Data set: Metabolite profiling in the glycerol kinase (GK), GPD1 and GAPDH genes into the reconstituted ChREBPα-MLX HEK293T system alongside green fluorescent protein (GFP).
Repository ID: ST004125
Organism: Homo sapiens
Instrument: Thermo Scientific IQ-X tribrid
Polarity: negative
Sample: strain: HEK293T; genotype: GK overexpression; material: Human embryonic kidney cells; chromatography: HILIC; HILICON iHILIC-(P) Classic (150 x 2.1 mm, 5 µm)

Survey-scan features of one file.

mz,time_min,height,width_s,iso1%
611.812,14.91,2.0e4,11,-
358.907,14.91,1.9e4,18,-
754.417,14.91,1.9e4,7,-
150.962,14.91,1.9e4,23,-
823.740,14.91,1.9e4,6,-
212.950,14.91,1.8e4,20,-
838.391,14.91,1.8e4,6,-
286.925,14.91,1.7e4,17,-
134.973,14.91,1.7e4,22,-
779.760,14.91,1.6e4,6,-
392.938,14.91,1.6e4,11,-
91.636,14.91,1.6e4,9,-
100.217,14.91,1.6e4,14,-
180.961,14.91,1.5e4,17,-
694.799,14.91,1.5e4,11,-
286.974,14.91,1.4e4,15,-
203.987,14.91,1.3e4,18,-
803.069,14.91,1.3e4,8,-
315.402,14.91,1.3e4,11,-
314.900,14.94,1.8e5,13,-
348.388,14.94,1.5e5,15,49
206.950,14.94,1.5e5,18,-
368.384,14.94,1.5e5,12,54
453.850,14.94,9.4e4,12,-
789.404,14.94,6.6e4,9,-
312.914,14.94,5.7e4,16,-
182.989,14.94,5.5e4,19,-
408.884,14.94,5.3e4,13,-
767.413,14.94,4.9e4,11,-
484.850,14.94,4.8e4,18,-
560.316,14.94,4.7e4,12,73
620.812,14.94,3.6e4,12,-
759.407,14.94,3.4e4,9,-
830.051,14.94,3.4e4,6,-
580.312,14.94,3.3e4,10,56
772.245,14.94,3.2e4,12,120
645.290,14.94,3.0e4,11,-
335.930,14.94,2.9e4,18,-
229.966,14.94,2.7e4,23,-
767.747,14.94,2.6e4,12,-
355.901,14.94,2.6e4,15,-
305.920,14.94,2.5e4,13,-
388.888,14.94,2.4e4,13,-
843.381,14.94,2.3e4,7,-
80.012,14.94,2.3e4,21,-
600.816,14.94,2.1e4,11,-
873.712,14.94,2.1e4,6,-
83.724,14.94,1.7e4,15,-
83.725,14.94,1.5e4,12,-
612.304,14.94,1.4e4,6,-
688.764,14.96,3.7e4,6,-
794.729,14.96,3.5e4,9,-
808.059,14.96,3.0e4,7,-
737.416,14.96,2.6e4,7,-
441.894,14.96,2.0e4,17,-
402.884,14.96,1.4e4,14,-
387.878,14.96,1.4e4,11,-
640.779,14.99,1.9e5,9,15
673.765,14.99,1.8e5,9,17
693.761,14.99,1.6e5,9,24
726.748,14.99,1.4e5,9,23
746.744,14.99,1.1e5,10,20
779.730,14.99,1.0e5,7,-
799.726,14.99,7.7e4,9,27
832.711,14.99,6.1e4,9,-
122.972,14.99,5.3e4,6,-
228.942,14.99,5.1e4,6,-
162.967,14.99,4.8e4,13,-
852.709,14.99,4.4e4,10,-
100.987,14.99,4.1e4,22,-
534.815,14.99,3.6e4,7,-
621.285,14.99,3.4e4,9,102
674.267,14.99,3.1e4,9,99
885.694,14.99,3.0e4,9,-
905.689,14.99,2.9e4,9,-
724.085,14.99,2.9e4,9,-
727.249,14.99,2.7e4,9,120
188.949,14.99,2.7e4,23,-
747.246,14.99,2.5e4,7,91
780.232,14.99,2.4e4,6,-
641.281,14.99,2.3e4,9,125
575.816,14.99,2.1e4,10,-
714.765,14.99,2.1e4,10,-
694.264,14.99,2.0e4,10,-
400.893,14.99,1.9e4,14,-
938.676,14.99,1.6e4,7,-
246.981,14.99,1.5e4,18,-
73.727,14.99,1.3e4,12,-
734.734,15.01,2.1e5,9,21
620.783,15.01,2.1e5,10,17
567.801,15.01,1.5e5,9,14
587.797,15.01,1.4e5,10,-
701.749,15.01,1.2e5,7,26
754.731,15.01,9.6e4,7,-
99.006,15.01,9.4e4,22,-
461.837,15.01,8.9e4,9,-
787.716,15.01,8.5e4,7,-
409.357,15.01,6.5e4,10,-
807.713,15.01,5.3e4,6,36
100.989,15.01,4.8e4,7,-
860.695,15.01,3.5e4,6,-
162.968,15.01,3.3e4,10,-
946.662,15.01,3.2e4,4,-
893.681,15.01,3.2e4,6,-
141.017,15.01,3.2e4,19,-
124.972,15.01,3.1e4,19,-
662.774,15.01,3.0e4,10,-
542.802,15.01,2.8e4,6,-
165.973,15.01,2.8e4,16,-
880.691,15.01,2.7e4,10,-
813.383,15.01,2.3e4,6,-
818.712,15.01,2.3e4,6,-
102.990,15.01,2.1e4,25,-
694.088,15.01,2.0e4,6,-
124.002,15.01,2.0e4,24,-
835.375,15.01,2.0e4,6,-
568.303,15.01,1.9e4,6,104
84.991,15.01,1.8e4,26,-
776.726,15.01,1.6e4,6,-
363.887,15.01,1.3e4,13,-
681.752,15.04,1.4e5,7,22
648.766,15.04,1.2e5,9,26
575.788,15.04,9.9e4,9,-
595.784,15.04,9.5e4,9,27
668.762,15.04,7.9e4,10,24
356.374,15.04,5.7e4,9,-
774.727,15.04,5.4e4,9,-
795.703,15.04,5.3e4,7,-
815.700,15.04,4.7e4,6,-
505.827,15.04,2.5e4,10,-
629.272,15.04,2.4e4,6,-
735.236,15.04,1.8e4,6,-
702.251,15.04,1.7e4,6,-
322.887,15.04,1.5e4,6,-
342.883,15.06,1.5e5,16,10
750.708,15.06,1.5e5,9,26
636.757,15.06,1.4e5,9,25
856.672,15.06,1.2e5,9,21
603.771,15.06,1.1e5,7,25
689.739,15.06,1.1e5,7,26
709.735,15.06,1.1e5,7,27
415.858,15.06,1.0e5,12,-
656.753,15.06,9.6e4,9,41
742.721,15.06,8.1e4,7,-
469.824,15.06,8.0e4,7,-
481.829,15.06,6.5e4,10,-
762.718,15.06,6.5e4,7,-
498.845,15.06,6.0e4,10,-
803.690,15.06,5.1e4,6,-
770.704,15.06,4.7e4,6,-
81.991,15.06,4.3e4,22,-
376.371,15.06,4.2e4,10,-
417.343,15.06,4.2e4,9,-
538.837,15.06,3.9e4,10,-
521.822,15.06,3.8e4,10,-
790.700,15.06,3.6e4,7,-
364.361,15.06,3.2e4,9,-
823.686,15.06,3.2e4,6,-
465.834,15.06,2.6e4,10,-
604.809,15.06,2.5e4,12,-
399.863,15.06,2.0e4,6,-
896.665,15.06,1.9e4,6,-
285.932,15.06,1.7e4,10,-
496.826,15.06,1.6e4,7,-
378.865,15.06,1.4e4,6,-
271.899,15.06,1.3e4,7,-
284.898,15.09,2.1e5,12,-
309.893,15.09,1.7e5,12,-
591.762,15.09,9.5e4,6,32
664.740,15.09,9.3e4,6,-
392.880,15.09,9.2e4,10,-
583.775,15.09,8.9e4,9,35
477.811,15.09,8.7e4,7,21
872.646,15.09,8.6e4,9,-
611.758,15.09,8.5e4,6,-
697.726,15.09,8.1e4,7,-
705.713,15.09,7.0e4,6,-
717.722,15.09,6.8e4,6,-
672.727,15.09,6.8e4,6,-
359.870,15.09,6.3e4,10,-
684.736,15.09,6.3e4,9,-
725.709,15.09,5.4e4,6,-
758.695,15.09,5.2e4,7,-
514.819,15.09,4.9e4,10,-
778.691,15.09,4.3e4,6,-
580.771,15.09,4.1e4,9,-
554.811,15.09,3.9e4,13,-
500.824,15.09,3.2e4,12,-
686.735,15.09,3.0e4,7,-
425.330,15.09,3.0e4,6,-
637.259,15.09,2.9e4,6,120
125.981,15.09,2.7e4,19,-
269.901,15.11,2.1e5,12,-
371.846,15.11,2.1e5,7,29
660.718,15.11,1.9e5,7,24
286.916,15.11,1.8e5,13,-
391.841,15.11,1.6e5,9,20
326.909,15.11,1.3e5,12,-
766.682,15.11,1.2e5,7,-
652.731,15.11,1.0e5,7,35
